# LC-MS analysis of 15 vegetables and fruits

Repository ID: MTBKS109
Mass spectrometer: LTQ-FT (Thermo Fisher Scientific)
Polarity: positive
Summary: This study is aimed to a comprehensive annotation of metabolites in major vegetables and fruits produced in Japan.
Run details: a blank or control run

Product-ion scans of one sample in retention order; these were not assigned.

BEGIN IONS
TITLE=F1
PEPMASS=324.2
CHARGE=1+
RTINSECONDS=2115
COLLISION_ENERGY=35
212.1 28
212.9 32
268.2 392
269.1 999
307.1 54
308.3 25
END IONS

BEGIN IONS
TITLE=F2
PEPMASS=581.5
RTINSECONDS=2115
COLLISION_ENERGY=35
183.3 84
185.8 91
295.2 196
315.3 126
321.1 202
323.2 50
327.5 199
336.9 71
341.1 106
414.9 141
497.8 291
509.6 63
518.7 217
532.9 106
537.9 70
540.6 272
563.6 999
564.4 850
END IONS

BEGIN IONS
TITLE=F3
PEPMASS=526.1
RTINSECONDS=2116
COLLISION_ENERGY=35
178.0 272
195.1 156
215.1 150
221.2 187
280.9 163
323.0 214
327.2 474
327.9 349
333.6 772
349.1 213
367.4 215
385.3 213
386.8 721
462.0 135
467.0 206
469.7 123
480.5 206
481.2 778
484.1 801
500.7 227
508.4 570
509.3 999
END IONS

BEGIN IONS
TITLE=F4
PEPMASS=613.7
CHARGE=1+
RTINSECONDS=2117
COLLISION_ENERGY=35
198.3 72
265.2 147
267.1 198
305.4 491
307.3 999
308.7 71
309.3 255
336.4 84
338.2 274
349.6 313
455.3 313
484.3 205
512.9 128
554.3 236
555.0 205
557.8 96
567.6 554
570.7 90
576.9 332
578.2 262
595.4 71
613.8 135
END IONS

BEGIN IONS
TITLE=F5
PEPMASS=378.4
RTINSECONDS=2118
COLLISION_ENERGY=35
238.1 20
286.2 26
295.2 34
297.1 35
307.7 37
308.3 34
315.2 56
333.1 999
336.8 73
360.2 97
361.2 119
END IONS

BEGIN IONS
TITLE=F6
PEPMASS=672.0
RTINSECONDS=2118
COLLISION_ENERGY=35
223.1 808
308.7 272
336.1 286
415.1 365
426.8 624
433.0 159
455.0 243
473.3 137
489.1 159
513.3 448
523.0 225
542.8 260
546.0 207
562.8 748
567.3 239
609.1 230
622.5 522
625.8 728
627.4 256
649.7 746
653.3 651
663.1 999
END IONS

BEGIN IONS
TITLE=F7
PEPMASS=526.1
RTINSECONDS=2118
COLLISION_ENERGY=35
176.8 101
220.9 116
282.9 300
327.3 737
328.7 153
344.2 107
367.0 393
385.0 354
396.1 127
459.4 108
463.2 274
466.1 207
484.7 280
490.2 312
502.6 134
506.1 376
507.3 108
508.8 999
509.5 270
510.1 472
513.9 404
522.5 665
END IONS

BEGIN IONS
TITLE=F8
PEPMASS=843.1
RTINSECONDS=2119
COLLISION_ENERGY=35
292.8 130
313.3 207
682.9 999
714.7 726
736.3 399
788.8 544
824.6 540
825.4 270
840.8 399
END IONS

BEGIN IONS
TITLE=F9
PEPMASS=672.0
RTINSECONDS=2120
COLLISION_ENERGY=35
281.1 256
308.9 111
339.1 999
351.0 196
397.4 221
417.3 111
455.1 221
512.5 281
513.3 130
523.0 257
564.3 233
599.8 659
626.4 403
633.6 246
650.5 312
655.2 149
659.4 305
END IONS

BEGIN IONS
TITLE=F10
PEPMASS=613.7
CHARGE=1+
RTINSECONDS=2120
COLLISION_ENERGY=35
265.1 102
305.3 493
306.3 216
307.4 794
308.8 97
324.1 108
329.7 251
349.5 406
353.2 162
381.1 367
397.1 130
403.9 108
415.3 130
444.4 109
481.4 277
498.0 156
567.6 506
570.5 115
573.0 129
577.3 298
595.0 230
595.9 999
END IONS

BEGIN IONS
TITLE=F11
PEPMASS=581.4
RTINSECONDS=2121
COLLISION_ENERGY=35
229.2 71
248.7 65
253.3 78
255.1 76
266.1 298
315.3 60
331.9 303
377.5 55
379.1 72
396.6 137
425.3 130
489.3 228
530.0 146
535.4 65
537.2 110
545.7 98
559.5 119
561.6 92
562.9 999
563.5 606
564.3 131
567.9 103
END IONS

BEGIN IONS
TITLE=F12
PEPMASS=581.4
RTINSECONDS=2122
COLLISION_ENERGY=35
189.2 136
190.2 195
256.1 100
271.2 88
296.1 158
314.2 217
365.2 144
383.3 332
418.0 122
421.4 101
425.9 160
469.1 187
500.2 188
534.6 107
544.6 165
546.0 86
552.8 237
558.0 144
563.2 999
564.2 244
572.7 416
579.2 87
END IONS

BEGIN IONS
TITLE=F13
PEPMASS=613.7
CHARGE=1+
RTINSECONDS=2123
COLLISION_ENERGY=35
177.1 303
265.3 307
305.4 181
307.3 956
308.3 133
309.2 142
349.3 322
397.0 131
418.0 210
455.2 377
466.2 511
497.7 218
503.6 263
506.9 125
567.1 310
568.0 172
572.6 298
573.4 999
586.4 132
596.2 597
597.2 273
613.8 158
END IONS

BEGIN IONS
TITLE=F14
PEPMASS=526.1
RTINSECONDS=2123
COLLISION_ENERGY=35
186.3 160
228.1 126
237.0 242
282.9 343
309.1 103
322.6 234
326.1 586
327.1 946
341.1 149
381.4 149
385.1 735
393.4 286
437.5 172
480.0 229
481.2 319
484.8 638
489.0 229
498.9 183
506.8 194
507.7 890
509.3 999
525.7 148
END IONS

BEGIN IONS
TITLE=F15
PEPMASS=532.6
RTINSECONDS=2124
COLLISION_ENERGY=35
239.3 41
280.5 93
282.4 999
283.2 112
309.0 161
328.3 37
360.4 263
401.4 61
426.2 75
444.4 56
458.2 192
472.3 97
475.5 156
486.3 150
488.3 78
495.5 100
513.8 71
515.2 241
515.9 76
532.2 408
END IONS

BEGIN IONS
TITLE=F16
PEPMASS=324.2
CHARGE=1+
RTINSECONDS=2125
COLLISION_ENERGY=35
212.0 32
268.1 999
END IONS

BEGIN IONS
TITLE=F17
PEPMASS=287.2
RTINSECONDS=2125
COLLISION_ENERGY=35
119.0 82
125.0 85
149.0 175
156.9 76
161.0 144
163.0 79
171.1 111
173.1 123
175.0 115
191.1 114
199.1 262
224.9 195
226.3 125
227.1 296
229.2 195
231.2 133
241.1 84
245.1 146
246.0 216
259.2 254
269.1 999
269.9 158
END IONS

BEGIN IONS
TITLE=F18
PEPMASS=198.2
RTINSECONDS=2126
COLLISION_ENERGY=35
68.9 456
71.9 183
78.9 317
80.9 594
82.9 999
85.9 185
92.8 442
95.0 684
96.4 181
97.0 858
99.9 298
107.0 757
109.0 158
110.8 343
114.0 216
120.9 476
125.0 217
128.0 254
135.0 218
156.1 282
163.0 156
180.0 170
END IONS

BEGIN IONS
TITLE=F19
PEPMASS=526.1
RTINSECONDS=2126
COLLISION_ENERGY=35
171.1 180
217.4 118
220.7 110
283.1 290
307.7 91
309.2 224
327.1 270
337.1 98
367.0 999
367.8 90
385.0 173
420.0 126
435.8 98
480.4 349
481.3 133
482.0 97
483.8 173
489.4 157
495.8 142
507.6 457
508.5 276
509.3 144
END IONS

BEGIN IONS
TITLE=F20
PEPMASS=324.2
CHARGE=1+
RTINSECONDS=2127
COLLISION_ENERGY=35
212.1 34
268.1 999
END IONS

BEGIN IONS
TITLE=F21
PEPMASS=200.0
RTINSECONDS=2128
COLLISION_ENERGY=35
158.9 999
182.0 57
END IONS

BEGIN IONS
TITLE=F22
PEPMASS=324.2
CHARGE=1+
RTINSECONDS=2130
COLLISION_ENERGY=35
212.1 30
268.1 999
END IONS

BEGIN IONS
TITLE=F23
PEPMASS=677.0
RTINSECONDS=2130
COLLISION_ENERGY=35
309.3 798
310.5 364
312.8 165
336.4 237
389.1 779
395.9 382
417.9 999
543.3 309
546.7 254
549.0 473
613.8 255
617.8 906
630.2 545
641.1 400
647.6 456
655.3 401
662.2 420
668.4 273
END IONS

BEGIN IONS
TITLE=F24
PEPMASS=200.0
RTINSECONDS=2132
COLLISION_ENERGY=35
112.0 22
158.8 999
181.9 36
END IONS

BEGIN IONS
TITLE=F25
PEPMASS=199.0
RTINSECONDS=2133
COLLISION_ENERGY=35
68.9 261
71.9 172
78.9 236
81.0 321
82.8 711
83.9 170
92.9 262
95.0 396
96.8 750
99.9 211
106.9 329
107.9 128
110.9 678
114.0 184
120.9 274
128.0 236
157.3 151
158.0 999
163.0 225
171.1 144
180.5 234
181.2 193
END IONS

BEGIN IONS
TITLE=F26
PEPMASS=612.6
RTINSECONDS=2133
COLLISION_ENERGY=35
176.9 228
241.2 253
285.3 320
304.3 238
305.5 999
307.3 160
308.3 328
355.1 405
402.3 244
415.4 118
476.5 559
509.4 118
514.9 118
516.0 143
556.1 345
575.9 205
584.8 407
593.3 252
593.9 856
594.7 169
600.8 791
612.8 118
END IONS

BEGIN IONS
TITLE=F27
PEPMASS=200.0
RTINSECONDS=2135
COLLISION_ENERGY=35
82.9 25
98.0 27
122.1 41
158.8 999
182.0 67
END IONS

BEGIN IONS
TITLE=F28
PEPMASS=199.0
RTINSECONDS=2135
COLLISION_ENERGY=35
68.9 454
71.9 169
80.9 299
82.9 999
84.0 125
85.9 193
92.8 281
94.9 326
96.0 208
96.9 835
99.9 270
107.0 440
108.1 128
111.0 717
113.9 283
121.0 276
125.0 163
139.0 165
157.3 288
158.0 611
171.1 160
180.9 410
END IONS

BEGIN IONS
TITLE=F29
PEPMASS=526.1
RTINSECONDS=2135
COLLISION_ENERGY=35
174.8 226
198.6 238
199.3 529
218.9 263
227.2 269
264.3 335
308.3 301
327.4 302
341.4 505
367.2 690
385.1 495
437.6 237
467.5 539
469.8 415
470.5 217
481.2 421
490.1 226
499.5 259
504.9 665
508.6 999
509.3 207
518.9 323
END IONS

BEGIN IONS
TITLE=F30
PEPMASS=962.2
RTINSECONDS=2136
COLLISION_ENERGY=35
827.8 360
915.8 750
943.8 769
944.7 988
961.9 999
END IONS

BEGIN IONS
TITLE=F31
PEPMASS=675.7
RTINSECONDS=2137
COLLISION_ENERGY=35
242.2 135
265.0 404
277.0 221
367.4 96
455.0 289
559.4 187
574.9 212
596.2 265
602.3 352
631.6 999
657.7 921
675.6 595
END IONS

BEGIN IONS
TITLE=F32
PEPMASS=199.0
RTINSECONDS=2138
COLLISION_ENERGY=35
68.9 295
71.9 222
79.0 202
80.9 482
82.9 999
83.9 242
85.9 365
92.9 296
94.9 354
96.1 226
96.9 720
98.1 193
99.8 222
106.9 328
108.9 214
111.0 872
114.0 173
120.9 477
128.1 275
157.4 224
158.0 829
181.1 523
END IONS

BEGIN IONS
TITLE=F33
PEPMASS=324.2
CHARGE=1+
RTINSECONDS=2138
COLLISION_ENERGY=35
213.0 26
268.1 416
269.1 999
307.2 44
308.2 25
END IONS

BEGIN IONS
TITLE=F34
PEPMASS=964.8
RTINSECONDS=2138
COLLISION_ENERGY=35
683.3 999
END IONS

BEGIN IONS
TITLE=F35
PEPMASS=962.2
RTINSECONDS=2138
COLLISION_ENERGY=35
861.7 694
915.5 392
925.6 999
962.4 451
END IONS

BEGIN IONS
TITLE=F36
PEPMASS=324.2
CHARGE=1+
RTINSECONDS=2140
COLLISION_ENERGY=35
268.1 260
269.3 999
307.0 61
END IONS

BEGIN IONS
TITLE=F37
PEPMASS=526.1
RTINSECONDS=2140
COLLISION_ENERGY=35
177.2 243
235.1 712
237.0 428
281.6 374
301.3 187
327.5 686
340.9 181
347.6 109
353.3 117
367.0 999
368.2 226
380.6 179
385.2 382
395.0 157
400.3 352
469.3 226
481.2 343
484.9 296
487.4 203
490.4 358
508.3 109
509.2 539
END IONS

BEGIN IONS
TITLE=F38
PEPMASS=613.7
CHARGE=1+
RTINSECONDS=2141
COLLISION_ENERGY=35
306.5 472
307.5 614
308.2 583
324.7 208
349.1 337
357.2 350
358.1 574
373.2 348
379.0 299
415.1 195
455.0 438
473.3 327
474.5 225
510.9 473
552.0 543
567.4 770
585.7 208
595.1 297
595.8 999
596.6 526
601.3 328
604.7 359
END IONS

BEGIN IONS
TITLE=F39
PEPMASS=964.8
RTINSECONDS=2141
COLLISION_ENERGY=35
907.7 999
919.6 159
927.1 372
944.0 359
945.9 322
END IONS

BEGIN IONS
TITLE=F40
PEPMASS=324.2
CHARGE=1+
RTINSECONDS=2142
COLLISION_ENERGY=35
213.0 24
268.1 309
269.1 999
307.3 22
308.3 32
END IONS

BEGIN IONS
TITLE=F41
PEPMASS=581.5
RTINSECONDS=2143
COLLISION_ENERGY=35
189.0 275
193.1 375
311.0 220
389.0 300
404.1 341
444.5 408
454.0 175
467.1 309
500.0 350
509.8 402
525.7 359
527.8 312
538.8 999
553.5 382
561.0 252
563.0 472
564.0 441
564.7 231
566.1 220
569.7 175
572.4 461
577.7 295
END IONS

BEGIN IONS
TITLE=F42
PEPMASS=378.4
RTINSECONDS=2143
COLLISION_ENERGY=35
192.9 39
297.1 31
315.2 40
333.0 999
336.7 53
347.1 38
360.7 239
END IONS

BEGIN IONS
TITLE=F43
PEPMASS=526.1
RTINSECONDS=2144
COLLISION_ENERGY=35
175.0 251
221.0 257
235.0 353
265.1 450
309.3 117
310.5 153
311.3 361
327.2 538
367.1 413
383.2 121
383.9 172
386.0 130
481.1 111
485.6 167
489.8 186
499.1 236
505.4 279
506.6 213
508.0 965
508.9 999
510.9 253
525.7 214
END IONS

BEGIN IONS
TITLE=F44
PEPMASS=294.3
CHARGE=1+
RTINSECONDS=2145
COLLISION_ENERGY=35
172.9 34
231.0 41
249.0 999
252.9 55
265.9 21
276.1 26
END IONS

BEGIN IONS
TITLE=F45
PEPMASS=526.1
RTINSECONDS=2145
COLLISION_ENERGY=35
175.1 72
221.2 348
234.6 302
254.7 136
308.7 234
314.4 125
327.1 227
362.8 199
364.7 89
373.1 88
385.2 188
401.1 151
441.5 99
455.6 94
480.0 250
482.7 133
483.4 162
484.7 168
507.6 266
509.1 999
509.9 148
526.3 120
END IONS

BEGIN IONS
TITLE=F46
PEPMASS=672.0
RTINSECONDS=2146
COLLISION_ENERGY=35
227.9 631
397.0 415
478.4 322
500.5 276
514.9 509
531.4 277
551.2 230
554.6 254
558.8 207
588.1 999
613.4 230
614.9 739
625.5 229
633.2 866
654.1 210
655.2 950
END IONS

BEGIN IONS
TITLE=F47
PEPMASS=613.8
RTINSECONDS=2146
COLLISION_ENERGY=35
221.0 299
306.4 613
307.3 529
308.0 370
322.3 129
349.3 605
371.1 160
397.3 304
415.3 113
418.1 98
455.1 129
525.2 121
550.3 387
555.0 159
568.8 280
570.8 52
583.3 456
587.1 75
594.8 185
595.8 999
596.5 195
613.9 174
END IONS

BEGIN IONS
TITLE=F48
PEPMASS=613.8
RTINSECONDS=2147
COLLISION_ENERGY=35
235.5 143
265.0 295
306.3 257
307.2 573
309.2 143
333.3 166
352.9 122
358.1 129
369.3 230
397.0 352
413.6 199
415.3 462
427.0 320
457.1 227
473.3 729
490.3 189
528.9 128
568.0 198
595.5 659
596.2 389
605.9 999
613.6 151
END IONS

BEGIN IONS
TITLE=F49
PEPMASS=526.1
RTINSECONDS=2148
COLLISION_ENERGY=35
177.1 141
178.1 87
283.2 231
292.9 151
309.1 162
315.0 101
323.1 194
337.3 135
351.2 214
365.2 97
367.3 233
373.9 183
385.2 277
424.4 154
464.7 105
468.8 126
480.9 188
483.0 86
490.6 181
505.7 119
508.0 136
509.2 999
END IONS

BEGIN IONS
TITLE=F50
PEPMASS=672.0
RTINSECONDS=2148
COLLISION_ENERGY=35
262.8 202
308.4 214
397.2 240
435.7 621
455.2 364
514.8 163
519.2 294
537.5 226
548.8 443
567.2 202
576.1 150
595.7 112
599.8 151
607.9 191
625.8 605
627.6 279
630.9 607
635.0 512
651.2 164
653.2 567
653.9 999
END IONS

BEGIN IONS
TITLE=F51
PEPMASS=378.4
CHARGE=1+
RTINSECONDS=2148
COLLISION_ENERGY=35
193.1 23
201.1 23
224.8 28
238.1 25
256.6 29
287.9 26
297.1 52
307.3 93
314.9 49
332.5 129
333.2 999
336.7 89
359.7 41
360.9 326
361.6 51
363.0 42
378.2 61
END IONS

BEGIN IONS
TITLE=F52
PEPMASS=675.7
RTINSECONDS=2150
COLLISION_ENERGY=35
292.3 826
369.2 183
395.0 629
455.1 352
527.4 507
629.9 810
630.7 311
631.7 598
640.9 367
648.8 353
658.0 704
658.7 290
675.4 999
END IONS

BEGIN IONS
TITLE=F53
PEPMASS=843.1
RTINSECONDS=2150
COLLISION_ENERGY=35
269.4 148
313.0 861
659.6 288
680.6 396
805.4 245
813.5 259
825.3 354
835.4 273
843.0 999
END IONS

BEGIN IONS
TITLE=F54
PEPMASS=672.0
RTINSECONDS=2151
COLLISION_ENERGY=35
325.4 83
365.5 160
373.0 322
374.5 293
415.2 469
513.5 73
531.2 281
536.0 215
564.7 120
568.3 362
595.1 92
607.0 340
625.7 999
637.3 102
653.4 441
656.7 719
END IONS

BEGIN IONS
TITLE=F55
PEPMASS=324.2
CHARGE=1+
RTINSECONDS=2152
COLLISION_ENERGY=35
212.0 33
268.1 999
END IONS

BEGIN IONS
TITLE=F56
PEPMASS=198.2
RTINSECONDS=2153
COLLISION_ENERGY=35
66.9 212
68.8 415
71.9 184
78.9 130
80.9 451
82.9 999
85.9 163
92.9 261
94.9 467
96.9 810
99.9 363
107.0 621
109.1 150
110.7 386
114.0 324
120.9 493
125.0 206
128.0 339
138.9 180
142.1 162
156.1 127
180.1 268
END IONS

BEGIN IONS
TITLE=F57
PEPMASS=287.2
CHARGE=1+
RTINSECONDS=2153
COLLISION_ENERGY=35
111.0 72
123.0 111
125.0 107
135.1 107
149.0 224
163.0 127
174.9 219
187.1 135
199.0 207
201.0 73
217.1 107
223.1 411
224.8 282
227.0 350
230.1 82
231.3 118
241.3 94
243.1 73
245.8 237
251.2 106
259.3 103
269.1 999
END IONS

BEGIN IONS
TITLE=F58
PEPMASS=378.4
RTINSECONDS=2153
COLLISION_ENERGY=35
193.1 39
256.7 22
269.9 22
297.1 80
307.2 43
308.1 34
315.2 42
332.3 44
333.1 999
334.3 32
335.1 22
337.0 75
342.0 27
348.3 23
360.0 98
361.0 169
363.3 37
END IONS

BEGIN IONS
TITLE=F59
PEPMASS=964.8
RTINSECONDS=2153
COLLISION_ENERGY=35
963.4 250
964.7 999
END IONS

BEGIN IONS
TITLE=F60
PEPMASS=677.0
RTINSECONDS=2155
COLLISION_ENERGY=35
309.2 808
325.3 841
479.2 262
618.0 506
641.2 640
647.1 999
658.5 391
667.6 228
676.7 931
END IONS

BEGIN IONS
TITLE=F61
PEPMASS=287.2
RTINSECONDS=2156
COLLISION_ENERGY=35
108.8 69
110.6 69
123.1 71
143.2 54
149.0 82
163.0 159
165.1 55
171.1 56
177.0 55
197.1 57
199.1 160
203.0 76
205.3 104
223.0 99
227.1 249
243.2 55
245.6 147
251.0 71
258.0 55
269.1 999
270.1 60
270.9 57
END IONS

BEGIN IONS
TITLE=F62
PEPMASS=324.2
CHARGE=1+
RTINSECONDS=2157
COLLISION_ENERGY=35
212.1 39
268.1 999
END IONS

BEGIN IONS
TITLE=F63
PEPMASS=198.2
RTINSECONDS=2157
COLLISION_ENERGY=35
66.8 211
68.8 452
70.8 134
71.9 218
78.9 180
80.9 446
82.9 999
86.0 202
92.9 377
94.9 559
97.0 834
100.0 371
106.9 495
110.9 409
114.0 433
121.0 507
125.0 130
128.0 257
135.0 151
156.1 188
163.1 145
180.1 163
END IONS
